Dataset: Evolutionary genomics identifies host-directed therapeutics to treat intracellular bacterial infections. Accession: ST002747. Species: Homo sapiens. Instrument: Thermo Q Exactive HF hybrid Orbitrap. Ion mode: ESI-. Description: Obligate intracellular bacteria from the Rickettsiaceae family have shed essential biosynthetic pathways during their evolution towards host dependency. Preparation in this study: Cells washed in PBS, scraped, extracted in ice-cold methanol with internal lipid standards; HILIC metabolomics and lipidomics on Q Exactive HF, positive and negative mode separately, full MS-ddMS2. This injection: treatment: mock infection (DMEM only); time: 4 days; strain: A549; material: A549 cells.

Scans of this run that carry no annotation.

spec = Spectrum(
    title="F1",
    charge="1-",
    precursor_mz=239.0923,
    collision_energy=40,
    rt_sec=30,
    peak_list={57.0335: 49.81, 83.0127: 31.95, 87.0074: 24.43, 139.0757: 28.20, 151.1117: 55.32, 195.1385: 100.00, 207.0401: 40.10, 239.0924: 27.40}
)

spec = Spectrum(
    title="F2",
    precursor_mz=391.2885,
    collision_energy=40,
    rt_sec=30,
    peak_list={59.0126: 100.00, 64.9897: 5.15, 78.0827: 5.62, 87.0080: 6.16, 141.0036: 5.52, 301.8005: 15.17, 331.2653: 5.40}
)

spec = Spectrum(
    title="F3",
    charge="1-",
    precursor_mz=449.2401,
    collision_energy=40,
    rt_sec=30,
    peak_list={85.0088: 46.80, 97.0642: 50.93, 119.8402: 47.22, 126.1511: 49.22, 167.9675: 51.22, 179.2002: 48.36, 215.8656: 45.43, 218.0324: 53.03, 301.7849: 100.00, 319.3281: 49.54}
)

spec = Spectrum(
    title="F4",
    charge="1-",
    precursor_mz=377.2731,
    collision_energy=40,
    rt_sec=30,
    peak_list={66.2931: 89.50, 80.4045: 95.41, 100.7256: 98.78, 272.2633: 100.00, 368.1515: 96.00}
)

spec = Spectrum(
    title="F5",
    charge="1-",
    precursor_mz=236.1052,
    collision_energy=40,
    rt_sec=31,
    peak_list={79.9564: 7.07, 86.0206: 5.29, 130.1649: 5.69, 148.0523: 10.00, 177.0913: 37.43, 192.1147: 39.55, 202.1529: 5.47, 227.7750: 5.75, 236.1048: 100.00}
)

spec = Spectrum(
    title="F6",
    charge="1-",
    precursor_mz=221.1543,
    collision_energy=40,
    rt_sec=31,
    peak_list={59.0126: 5.90, 72.8924: 1.85, 221.1542: 100.00}
)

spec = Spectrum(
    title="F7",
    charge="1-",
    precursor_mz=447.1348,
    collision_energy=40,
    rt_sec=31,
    peak_list={50.8946: 7.44, 59.0130: 7.18, 78.9579: 23.84, 134.1029: 7.32, 149.0006: 16.56, 175.8533: 7.38, 447.1338: 100.00}
)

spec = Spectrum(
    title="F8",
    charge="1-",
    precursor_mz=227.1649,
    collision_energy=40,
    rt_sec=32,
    peak_list={61.7822: 5.59, 81.3601: 4.75, 150.5893: 4.63, 183.1381: 6.34, 227.1651: 100.00}
)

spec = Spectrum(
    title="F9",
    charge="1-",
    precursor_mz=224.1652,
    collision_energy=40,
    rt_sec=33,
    peak_list={50.3761: 3.92, 50.4977: 3.46, 81.8070: 3.68, 224.1650: 100.00}
)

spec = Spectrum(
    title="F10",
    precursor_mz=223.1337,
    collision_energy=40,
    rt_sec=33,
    peak_list={59.0126: 11.50, 141.0164: 5.48, 151.0390: 7.94, 166.0622: 9.66, 179.1069: 4.53, 195.1388: 6.26, 216.1365: 5.29, 223.1336: 100.00}
)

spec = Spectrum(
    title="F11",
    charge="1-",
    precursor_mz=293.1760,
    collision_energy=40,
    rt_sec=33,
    peak_list={59.0123: 2.58, 71.0127: 7.61, 79.9558: 12.84, 96.9592: 3.02, 136.0882: 12.48, 143.8519: 2.43, 177.0912: 6.73, 192.1144: 14.03, 193.1592: 22.28, 205.1229: 7.26, 220.1462: 49.37, 221.1541: 100.00, 235.1320: 2.77, 236.1050: 70.07, 249.1856: 8.36, 273.1942: 2.24, 293.1769: 26.03}
)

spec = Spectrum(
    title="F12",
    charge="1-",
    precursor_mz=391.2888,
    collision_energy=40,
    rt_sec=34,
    peak_list={54.4485: 3.43, 59.0125: 100.00, 63.4484: 3.80, 67.3076: 4.40, 69.1840: 4.35, 73.4560: 3.79, 97.6170: 4.06, 128.3974: 4.27, 147.0668: 4.17, 301.8022: 4.96}
)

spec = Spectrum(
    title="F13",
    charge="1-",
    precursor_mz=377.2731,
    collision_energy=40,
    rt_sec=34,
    peak_list={58.4198: 29.13, 87.8544: 34.16, 95.5547: 31.76, 96.3995: 31.40, 181.5348: 29.61, 301.7892: 100.00}
)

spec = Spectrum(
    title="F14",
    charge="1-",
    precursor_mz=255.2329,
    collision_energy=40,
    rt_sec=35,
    peak_list={167.1757: 1.18, 255.2328: 100.00}
)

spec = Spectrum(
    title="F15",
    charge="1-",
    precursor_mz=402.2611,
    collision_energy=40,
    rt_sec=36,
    peak_list={51.0367: 2.58, 57.9308: 2.51, 61.9871: 100.00, 66.9416: 2.45, 173.8509: 2.64, 193.0900: 3.05, 215.2537: 2.50, 301.8008: 3.72, 308.0649: 2.93, 354.9407: 2.81}
)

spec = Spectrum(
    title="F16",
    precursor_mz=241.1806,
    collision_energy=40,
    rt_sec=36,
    peak_list={64.9429: 6.84, 88.8782: 8.12, 154.9456: 10.89, 197.1535: 19.75, 241.1812: 100.00}
)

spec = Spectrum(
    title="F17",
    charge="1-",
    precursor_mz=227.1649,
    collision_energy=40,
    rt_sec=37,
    peak_list={57.0333: 18.62, 59.0127: 13.77, 99.9245: 10.77, 120.0938: 10.38, 161.9794: 11.87, 183.1740: 19.76, 227.1652: 100.00}
)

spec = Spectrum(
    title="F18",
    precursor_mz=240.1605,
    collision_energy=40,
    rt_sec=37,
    peak_list={147.0583: 15.52, 196.1713: 41.60, 240.1600: 100.00}
)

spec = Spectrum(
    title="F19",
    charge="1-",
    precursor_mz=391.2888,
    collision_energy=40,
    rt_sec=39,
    peak_list={59.0126: 100.00, 90.0775: 3.37, 301.7760: 6.82, 301.8100: 4.83, 319.8680: 3.88}
)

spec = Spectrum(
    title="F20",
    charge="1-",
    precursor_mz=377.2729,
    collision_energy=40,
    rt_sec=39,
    peak_list={54.7811: 66.06, 59.4188: 58.79, 88.0867: 69.04, 301.7782: 73.10, 301.8135: 100.00}
)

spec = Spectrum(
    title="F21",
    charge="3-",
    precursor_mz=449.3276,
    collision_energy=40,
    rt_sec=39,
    peak_list={111.9513: 4.66, 146.1152: 5.10, 238.7353: 5.29, 301.7798: 5.48, 315.2332: 7.33, 341.8068: 5.10, 431.3206: 6.35, 449.3282: 100.00, 618.2251: 6.60, 696.5196: 6.28}
)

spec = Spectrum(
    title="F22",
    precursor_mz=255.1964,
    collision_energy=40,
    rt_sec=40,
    peak_list={52.9534: 4.89, 64.9030: 4.65, 69.9217: 4.74, 154.9466: 7.94, 169.8066: 5.63, 255.1969: 100.00}
)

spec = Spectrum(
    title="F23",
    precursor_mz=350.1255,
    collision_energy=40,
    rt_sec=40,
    peak_list={89.1169: 8.68, 96.9589: 74.46, 115.9844: 8.56, 240.7527: 11.02, 265.1478: 100.00, 301.8029: 12.44, 350.1250: 14.00}
)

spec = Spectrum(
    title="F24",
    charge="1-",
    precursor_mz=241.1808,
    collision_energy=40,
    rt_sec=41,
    peak_list={154.8311: 10.36, 154.9454: 14.11, 197.1551: 19.13, 241.1812: 100.00}
)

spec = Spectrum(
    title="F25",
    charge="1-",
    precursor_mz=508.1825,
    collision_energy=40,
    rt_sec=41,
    peak_list={61.9871: 100.00, 71.8045: 8.99, 77.0138: 8.74, 85.4716: 9.35, 101.4311: 7.92, 131.5803: 9.11, 140.2028: 8.81, 155.5054: 9.28, 301.7846: 11.64, 321.6390: 8.38}
)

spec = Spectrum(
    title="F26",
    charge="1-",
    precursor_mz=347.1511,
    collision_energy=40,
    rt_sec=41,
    peak_list={86.0200: 9.72, 96.9589: 57.28, 152.9445: 8.91, 174.8665: 7.80, 265.1483: 100.00, 301.7874: 18.99}
)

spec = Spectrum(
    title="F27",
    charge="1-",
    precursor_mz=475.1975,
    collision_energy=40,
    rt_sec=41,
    peak_list={105.1315: 63.23, 217.9773: 75.63, 301.7801: 100.00, 301.8135: 77.78, 393.9886: 68.95}
)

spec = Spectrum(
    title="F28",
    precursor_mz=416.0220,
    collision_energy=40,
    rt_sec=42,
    peak_list={58.0128: 18.08, 59.0099: 19.02, 59.0126: 100.00, 246.7217: 17.15, 301.7923: 43.07, 357.9787: 18.98}
)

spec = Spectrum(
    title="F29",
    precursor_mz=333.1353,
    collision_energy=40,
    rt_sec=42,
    peak_list={333.2075: 100.00, 333.2793: 23.38, 429.8111: 6.81, 472.9474: 6.22, 503.3060: 6.72, 711.4669: 6.37, 2799.4248: 7.23}
)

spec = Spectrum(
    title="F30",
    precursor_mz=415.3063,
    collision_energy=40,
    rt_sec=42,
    peak_list={59.0126: 100.00, 183.1543: 18.51, 265.1482: 23.94, 301.7727: 21.29, 301.8066: 25.15}
)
